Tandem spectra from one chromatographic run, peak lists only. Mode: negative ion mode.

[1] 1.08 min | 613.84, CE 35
abundant (>30%):
332.05

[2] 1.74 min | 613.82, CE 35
abundant (>30%):
249.48

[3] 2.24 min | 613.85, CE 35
abundant (>30%):
557.98

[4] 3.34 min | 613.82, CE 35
abundant (>30%):
319.42

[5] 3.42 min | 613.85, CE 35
abundant (>30%):
469.58

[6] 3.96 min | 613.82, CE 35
abundant (>30%):
264.27

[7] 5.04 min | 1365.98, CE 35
less abundant (10-30%):
1293.67
abundant (>30%):
1174.16	1219.18	1274.85

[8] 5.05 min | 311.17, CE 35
low abundance (<10%):
153.10	165.00	170.03	180.90	183.07	211.55	229.07	264.66	265.27	280.89	281.87	290.86	293.87	298.88
less abundant (10-30%):
267.81	310.85
abundant (>30%):
266.87	292.92

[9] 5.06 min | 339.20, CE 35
low abundance (<10%):
146.80	183.08	191.84	249.88	250.95	251.81	267.95	294.00	310.89	321.93
less abundant (10-30%):
190.89	192.90	248.84	292.92	295.83	320.82
abundant (>30%):
294.83

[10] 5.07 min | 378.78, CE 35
low abundance (<10%):
233.04	238.22	250.07	331.87	333.91	346.93	351.03	356.45	379.05
less abundant (10-30%):
290.79	320.85
abundant (>30%):
272.94	332.95	334.85	348.93	360.77

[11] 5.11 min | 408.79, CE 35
low abundance (<10%):
334.78	362.84
abundant (>30%):
364.75

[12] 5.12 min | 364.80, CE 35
low abundance (<10%):
276.91	318.62	336.81	342.26	344.74	346.83
less abundant (10-30%):
320.84	352.75
abundant (>30%):
334.90

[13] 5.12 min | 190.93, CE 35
low abundance (<10%):
102.93
abundant (>30%):
146.84

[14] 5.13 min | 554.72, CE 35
low abundance (<10%):
407.92	420.77	463.53	464.72	478.91	481.90	492.71	493.66	497.68	498.57	499.84	508.69	510.66	532.33	533.27	546.09
less abundant (10-30%):
408.79
abundant (>30%):
480.66

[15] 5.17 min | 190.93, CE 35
low abundance (<10%):
161.19	172.77
abundant (>30%):
146.90

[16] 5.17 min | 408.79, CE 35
low abundance (<10%):
180.89	318.88	320.87	334.88	340.80	350.83	363.02	387.34	391.77
less abundant (10-30%):
390.76
abundant (>30%):
364.75

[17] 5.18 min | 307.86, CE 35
less abundant (10-30%):
289.51
abundant (>30%):
263.83

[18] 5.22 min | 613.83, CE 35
low abundance (<10%):
605.77
less abundant (10-30%):
367.82	397.03	467.66	481.63	551.80	552.95	568.64	569.46	577.28	585.75	591.25	595.66
abundant (>30%):
523.85	525.47	567.89	570.72	590.52

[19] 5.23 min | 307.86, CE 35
low abundance (<10%):
160.93	217.87	220.14	245.97	250.09	261.88	280.92	289.68
abundant (>30%):
263.86

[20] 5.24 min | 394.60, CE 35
less abundant (10-30%):
348.71	365.00
abundant (>30%):
305.92	349.89	350.88	376.16

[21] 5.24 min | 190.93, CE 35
abundant (>30%):
146.88

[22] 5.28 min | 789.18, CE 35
less abundant (10-30%):
608.61	786.31
abundant (>30%):
711.37	766.10

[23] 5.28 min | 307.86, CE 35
low abundance (<10%):
94.90	205.85	235.88	262.15	284.72	288.89	289.85	298.69
abundant (>30%):
263.92

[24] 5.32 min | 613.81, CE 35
low abundance (<10%):
467.98	507.64
less abundant (10-30%):
525.85	539.43	567.72	568.36	591.15
abundant (>30%):
479.57	524.03	590.35	591.89

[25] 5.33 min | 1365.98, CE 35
abundant (>30%):
923.78

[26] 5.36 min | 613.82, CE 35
low abundance (<10%):
469.78	470.95	481.91	498.69	520.94	525.37	568.52	570.40	599.84
less abundant (10-30%):
435.49	537.83	552.93	567.89	569.67	613.79
abundant (>30%):
523.55	591.02	595.87

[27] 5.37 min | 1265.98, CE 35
low abundance (<10%):
764.13	1176.59
abundant (>30%):
1106.01

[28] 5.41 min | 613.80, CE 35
low abundance (<10%):
533.22	541.69	557.81	567.73
less abundant (10-30%):
224.74	467.69	540.80	553.87	588.62	592.78	595.53
abundant (>30%):
377.76	523.74	525.58	569.75	581.25	590.72

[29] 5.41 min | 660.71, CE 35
low abundance (<10%):
469.82	526.88	528.68	569.75	632.93	638.54
less abundant (10-30%):
570.55	571.34
abundant (>30%):
262.79	352.89	614.97	637.82

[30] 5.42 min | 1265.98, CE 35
abundant (>30%):
1106.01

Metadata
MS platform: LTQ-FT (Thermo Fisher Scientific)
Sample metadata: blank injection
Title: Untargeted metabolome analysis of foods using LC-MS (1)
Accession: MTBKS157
